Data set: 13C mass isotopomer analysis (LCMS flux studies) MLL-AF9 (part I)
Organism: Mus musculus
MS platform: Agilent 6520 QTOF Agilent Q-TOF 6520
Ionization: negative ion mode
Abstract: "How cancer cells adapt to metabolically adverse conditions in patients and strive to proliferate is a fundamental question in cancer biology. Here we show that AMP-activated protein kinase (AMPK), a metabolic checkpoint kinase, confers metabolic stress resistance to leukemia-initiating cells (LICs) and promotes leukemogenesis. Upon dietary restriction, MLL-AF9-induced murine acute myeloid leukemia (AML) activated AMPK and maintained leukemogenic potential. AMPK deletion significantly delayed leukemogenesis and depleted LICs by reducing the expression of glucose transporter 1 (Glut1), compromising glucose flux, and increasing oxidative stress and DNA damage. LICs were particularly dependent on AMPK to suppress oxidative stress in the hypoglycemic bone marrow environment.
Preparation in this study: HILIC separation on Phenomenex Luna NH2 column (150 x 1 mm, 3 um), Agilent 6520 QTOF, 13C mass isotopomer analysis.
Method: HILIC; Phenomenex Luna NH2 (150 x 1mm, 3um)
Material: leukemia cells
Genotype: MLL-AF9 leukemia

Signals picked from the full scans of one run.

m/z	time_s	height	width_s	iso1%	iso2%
539.140	1647	1.2e4	12	44	27
915.500	1647	1.0e4	26	48	22
457.245	1647	8.8e3	29	50	-
311.113	1647	6.7e3	11	25	-
597.115	1647	6.4e3	16	34	-
593.127	1648	5.1e4	15	47	58
734.495	1652	6.5e3	18	47	-
645.448	1656	1.1e4	47	-	-
479.102	1656	6.8e3	11	38	-
455.059	1657	1.3e4	9	38	64
653.094	1658	5.0e4	16	50	62
834.528	1659	4.9e4	27	55	-
760.512	1660	1.7e5	19	45	12
862.551	1660	8.4e3	42	-	-
469.111	1662	1.1e4	13	39	61
671.464	1662	1.1e4	60	43	-
433.134	1662	8.0e3	13	37	22
667.146	1665	1.7e4	15	54	64
861.548	1667	1.6e4	42	-	-
959.018	1667	6.4e3	22	63	-
515.150	1670	1.5e5	18	38	48
479.173	1670	3.8e4	15	41	18
810.529	1674	1.4e5	22	49	-
713.185	1674	1.1e5	18	53	60
659.197	1674	1.9e4	19	57	29
821.555	1675	1.1e4	40	-	-
848.553	1676	6.4e3	31	-	-
836.541	1679	1.8e4	43	53	-
727.113	1682	8.6e3	30	61	71
786.529	1684	3.6e5	31	46	12
579.121	1686	1.1e4	9	-	-
789.537	1686	9.1e3	32	-	-
844.490	1686	6.2e3	35	52	58
776.152	1689	2.4e4	32	-	-
577.123	1689	2.1e4	32	40	-
773.152	1690	7.7e4	31	56	66
575.116	1690	3.0e4	31	48	-
777.150	1692	1.2e4	34	40	15
787.204	1697	1.6e4	15	52	63
553.191	1698	9.5e3	21	49	25
849.552	1699	7.2e3	52	58	-
589.168	1700	3.1e4	18	49	58
887.565	1703	2.9e4	45	-	-
824.543	1704	9.9e3	33	52	-
871.569	1704	7.0e3	49	-	-
888.572	1706	1.5e4	49	-	-
688.491	1707	6.3e3	72	47	-
635.208	1708	5.5e5	20	47	53
599.231	1708	7.9e4	21	47	22
738.506	1708	9.1e3	102	51	-
465.133	1712	9.0e3	56	-	-
746.518	1713	9.1e3	65	-	-
775.546	1718	1.1e4	79	-	-
847.171	1719	1.3e4	33	67	76
367.243	1720	4.3e4	51	27	-
812.544	1720	3.2e4	35	-	-
800.544	1720	9.1e3	34	63	-
764.527	1720	7.2e3	70	53	-
391.288	1721	1.0e4	54	-	-
579.076	1721	6.7e3	79	-	-
369.240	1723	1.8e4	43	26	-
813.547	1725	1.6e4	36	36	-
248.972	1728	4.0e4	333	-	-
699.173	1728	1.6e4	29	32	11
663.189	1729	9.0e3	27	52	60
695.175	1732	1.4e5	29	52	57
907.262	1735	1.8e4	30	66	73
443.238	1737	1.2e4	45	36	47
709.226	1740	1.8e4	30	58	63
393.277	1740	8.6e3	21	-	-
714.507	1742	2.1e4	112	-	-
465.123	1745	7.3e3	29	-	-
914.584	1746	1.2e4	31	37	10
853.275	1748	8.8e3	29	67	-
576.495	1749	3.6e4	144	37	-
913.581	1749	2.1e4	33	-	-
715.510	1749	1.0e4	111	33	-
574.496	1752	8.5e4	147	40	-
970.230	1753	7.6e3	45	-	-
967.229	1758	1.6e4	43	70	81
837.550	1761	3.8e4	42	-	-
839.559	1764	1.0e4	48	-	-
838.555	1767	2.7e4	46	-	-
740.522	1776	1.2e4	138	-	-
863.566	1777	2.5e5	44	49	14
389.308	1784	2.0e4	61	29	-
793.307	1793	1.0e4	34	66	43
829.285	1794	4.9e4	44	63	66
768.532	1808	8.4e3	201	-	-
889.581	1809	2.9e4	52	54	-
818.591	1818	1.5e4	218	-	-
788.544	1825	7.5e4	67	-	-
819.594	1826	7.7e3	211	-	-
889.252	1831	6.7e3	69	-	-
789.548	1833	3.6e4	66	-	-
790.551	1837	1.1e4	69	-	-
797.548	1841	7.0e3	210	-	-
722.512	1845	8.7e4	67	-	-
723.515	1848	4.0e4	69	-	-
672.496	1849	8.4e3	56	-	-
794.547	1850	3.6e4	211	50	-
796.546	1855	1.6e4	211	-	-
465.150	1856	6.6e3	225	-	-
748.528	1861	2.4e4	70	49	-
744.554	1876	9.0e3	260	-	-
517.277	1884	6.7e3	134	38	-
515.280	1887	1.3e4	125	-	-
699.515	1888	2.4e4	55	-	-
698.512	1893	5.5e4	53	-	-
724.525	1893	2.1e4	146	49	-
700.524	1898	7.7e3	80	-	-
823.568	1901	6.4e3	196	-	-
1023.362	1911	8.6e3	69	-	-
1025.362	1912	7.2e3	67	-	-
1024.363	1916	7.0e3	66	-	-
822.564	1924	1.5e4	159	-	-
820.564	1930	3.3e4	159	50	-
790.539	1951	3.1e4	64	51	-
